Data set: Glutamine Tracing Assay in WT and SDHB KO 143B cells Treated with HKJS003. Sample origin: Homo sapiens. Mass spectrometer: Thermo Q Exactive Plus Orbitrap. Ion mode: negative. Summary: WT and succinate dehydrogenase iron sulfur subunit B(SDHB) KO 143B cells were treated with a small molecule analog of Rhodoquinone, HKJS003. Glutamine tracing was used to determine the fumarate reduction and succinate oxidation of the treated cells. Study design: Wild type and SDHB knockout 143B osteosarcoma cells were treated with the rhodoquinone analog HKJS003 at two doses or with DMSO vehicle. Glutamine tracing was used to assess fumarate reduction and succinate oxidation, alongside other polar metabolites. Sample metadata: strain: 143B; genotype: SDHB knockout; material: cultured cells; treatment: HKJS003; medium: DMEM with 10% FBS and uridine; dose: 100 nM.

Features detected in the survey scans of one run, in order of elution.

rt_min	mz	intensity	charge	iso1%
5.62	151.050	7.7e4	-	-
5.62	232.084	7.7e4	-	-
5.62	242.104	7.5e4	-	-
5.62	226.073	7.4e4	-	-
5.62	176.082	7.3e4	-	-
5.62	178.061	7.3e4	-	-
5.62	142.040	7.1e4	-	-
5.62	135.019	7.1e4	-	-
5.62	159.030	7.1e4	-	-
5.62	229.084	7.0e4	-	-
5.62	182.046	6.9e4	-	-
5.62	149.035	6.7e4	-	-
5.62	269.116	6.5e4	-	-
5.62	227.104	6.4e4	-	-
5.62	203.057	6.3e4	-	-
5.62	148.062	6.3e4	-	-
5.62	162.030	6.1e4	-	-
5.62	252.101	6.1e4	-	-
5.62	115.029	6.1e4	-	-
5.62	264.101	6.0e4	-	-
5.62	235.073	5.9e4	-	-
5.62	222.078	5.6e4	1	9
5.62	230.068	5.4e4	-	-
5.62	151.062	5.4e4	-	-
5.62	257.116	5.2e4	-	-
5.62	240.089	5.2e4	-	-
5.62	126.030	5.1e4	-	-
5.62	190.009	5.0e4	-	-
5.62	268.096	4.7e4	-	-
5.62	249.089	4.7e4	-	-
5.62	133.065	4.7e4	-	-
5.62	278.116	4.5e4	-	-
5.62	276.101	4.4e4	-	-
5.62	227.068	4.4e4	-	-
5.62	255.100	7.2e4	-	-
5.62	261.995	5.6e4	-	-
5.64	139.050	1.5e5	-	-
5.64	76.003	1.5e5	-	-
5.64	213.012	1.2e5	-	-
5.64	287.126	1.2e5	-	-
5.64	164.046	1.2e5	-	-
5.64	152.046	1.1e5	-	-
5.64	134.071	1.1e5	-	-
5.64	94.003	9.7e4	-	-
5.64	381.133	7.6e4	-	-
5.64	160.062	7.3e4	-	-
5.64	179.057	7.2e4	-	-
5.64	115.014	7.1e4	-	-
5.64	140.046	6.8e4	-	-
5.64	223.097	5.9e4	-	-
5.64	290.091	5.6e4	-	-
5.64	84.027	5.3e4	-	-
5.64	128.039	5.2e4	-	-
5.67	219.026	3.1e5	-	-
5.67	308.015	2.3e5	-	-
5.67	291.088	2.2e5	-	-
5.67	150.016	1.6e5	-	-
5.67	285.074	1.5e5	-	-
5.67	196.023	1.4e5	-	-
5.67	302.001	9.8e4	-	-
5.67	267.074	8.2e4	-	-
5.67	159.102	5.2e4	-	-
5.67	96.984	4.5e4	-	-
5.67	153.030	4.5e4	-	-
5.69	129.031	2.9e5	-	-
5.69	176.056	1.6e5	-	-
5.69	130.091	1.6e5	-	-
5.69	132.048	9.6e4	-	-
5.72	126.904	1.3e5	-	-
5.72	119.975	5.3e4	-	-
5.74	132.041	7.4e4	-	-
5.76	174.040	7.4e4	-	-
5.76	200.173	4.9e4	-	-
5.76	572.116	4.8e4	-	-
5.79	299.069	7.5e4	-	-
5.79	144.110	6.1e4	-	-
5.79	130.095	5.4e4	-	-
5.79	305.083	1.5e5	1	4
5.79	301.121	5.4e4	-	-
5.81	188.036	1.4e5	-	-
5.82	360.121	6.8e4	1	15
5.83	283.069	7.4e4	-	-
5.86	319.077	2.4e5	-	-
5.86	100.039	1.6e5	-	-
5.86	116.049	9.6e4	-	-
5.86	110.975	7.6e4	-	-
5.86	128.071	6.3e4	-	-
5.86	377.048	5.6e4	-	-
5.88	233.021	2.0e5	-	-
5.88	196.089	1.4e5	-	-
5.88	187.072	1.1e5	-	-
5.88	374.116	1.1e5	-	-
5.88	149.040	9.1e4	-	-
5.88	137.986	8.5e4	-	-
5.88	132.032	8.1e4	-	-
5.88	288.061	6.8e4	-	-
5.88	173.118	4.9e4	-	-
5.88	396.098	4.9e4	1	16
5.91	192.033	2.3e5	1	13
5.91	150.043	1.4e5	-	-
5.91	429.155	9.0e4	1	29
5.91	87.039	6.4e4	-	-
5.91	294.001	5.1e4	-	-
5.91	414.171	4.9e4	1	23
5.91	265.057	1.1e5	-	-
5.91	241.038	5.2e4	-	-
5.93	126.019	5.3e4	-	-
5.93	144.029	4.8e4	-	-
5.95	93.008	2.1e5	-	-
5.95	176.002	1.7e5	-	-
5.95	76.003	1.6e5	-	-
5.95	117.019	1.1e5	-	-
5.95	158.046	1.0e5	-	-
5.95	146.054	9.0e4	-	-
5.95	120.019	8.3e4	-	-
5.95	160.062	8.2e4	-	-
5.95	115.014	8.2e4	-	-
5.95	191.093	8.1e4	-	-
5.95	162.078	8.1e4	-	-
5.95	159.030	7.1e4	-	-
5.95	107.037	7.1e4	-	-
5.95	84.044	6.7e4	-	-
5.95	135.067	6.7e4	-	-
5.95	188.057	6.0e4	-	-
5.95	211.073	5.7e4	-	-
5.95	141.066	5.3e4	-	-
5.95	213.149	5.3e4	-	-
5.95	153.030	5.3e4	-	-
5.95	176.082	5.0e4	-	-
5.95	206.083	4.8e4	-	-
5.95	223.074	4.8e4	-	-
5.95	232.084	4.6e4	-	-
5.95	317.079	4.6e4	-	-
5.95	135.019	4.5e4	-	-
5.95	141.030	4.4e4	-	-
5.98	331.029	5.2e4	1	11
6.00	116.034	3.2e5	-	-
6.00	124.990	1.5e5	-	-
6.00	104.034	7.0e4	-	-
6.00	168.027	6.5e4	-	-
6.00	137.966	5.4e4	-	-
6.00	320.011	5.1e4	-	-
6.00	158.060	4.6e4	-	-
6.03	231.023	2.2e5	-	-
6.03	233.030	8.6e4	-	-
6.03	203.067	8.4e4	-	-
6.03	251.105	6.6e4	-	-
6.03	119.034	5.2e4	-	-
6.03	96.984	4.4e4	-	-
6.05	137.035	3.4e5	-	-
6.05	121.050	1.7e5	-	-
6.05	167.034	1.4e5	-	-
6.05	93.045	1.3e5	-	-
6.05	147.042	1.3e5	-	-
6.05	172.991	8.5e4	-	-
6.05	149.049	7.6e4	-	-
6.10	100.984	2.1e5	-	-
6.12	116.927	3.3e5	-	-
6.13	269.119	4.9e4	-	-
6.17	242.078	1.6e5	1	13
6.20	243.075	5.2e4	-	-
6.22	121.051	2.0e5	-	-
6.22	91.930	4.5e4	-	-
6.22	148.062	4.5e4	-	-
6.25	89.026	5.3e4	-	-
6.27	136.051	3.1e5	-	-
6.27	194.905	1.9e5	-	-
6.27	180.033	1.6e5	-	-
6.27	76.003	1.1e5	-	-
6.27	94.003	9.0e4	-	-
6.27	107.037	7.0e4	-	-
6.27	200.057	6.4e4	-	-
6.27	94.992	5.5e4	-	-
6.27	178.933	5.4e4	-	-
6.27	174.078	5.3e4	-	-
6.27	312.011	4.4e4	-	-
6.30	153.030	8.3e4	-	-
6.30	244.906	7.4e4	-	-
6.30	180.957	5.3e4	-	-
6.32	228.932	1.5e5	-	-
6.32	313.931	1.0e5	-	-
6.32	178.902	5.0e4	-	-
6.34	146.081	1.4e5	-	-
6.37	244.066	5.7e4	1	13
6.37	90.932	4.7e4	-	-
6.37	117.928	4.4e4	-	-
6.39	94.003	1.7e5	-	-
6.39	115.014	1.3e5	-	-
6.39	122.966	1.2e5	-	-
6.39	187.097	7.3e4	-	-
6.42	117.020	1.3e5	-	-
6.42	204.913	7.2e4	-	-
6.42	149.054	5.9e4	-	-
6.42	218.068	5.4e4	-	-
6.42	197.083	5.1e4	-	-
6.42	121.059	5.1e4	-	-
6.42	76.987	5.0e4	-	-
6.42	173.007	5.0e4	-	-
6.42	155.045	4.8e4	-	-
6.42	118.004	4.6e4	-	-
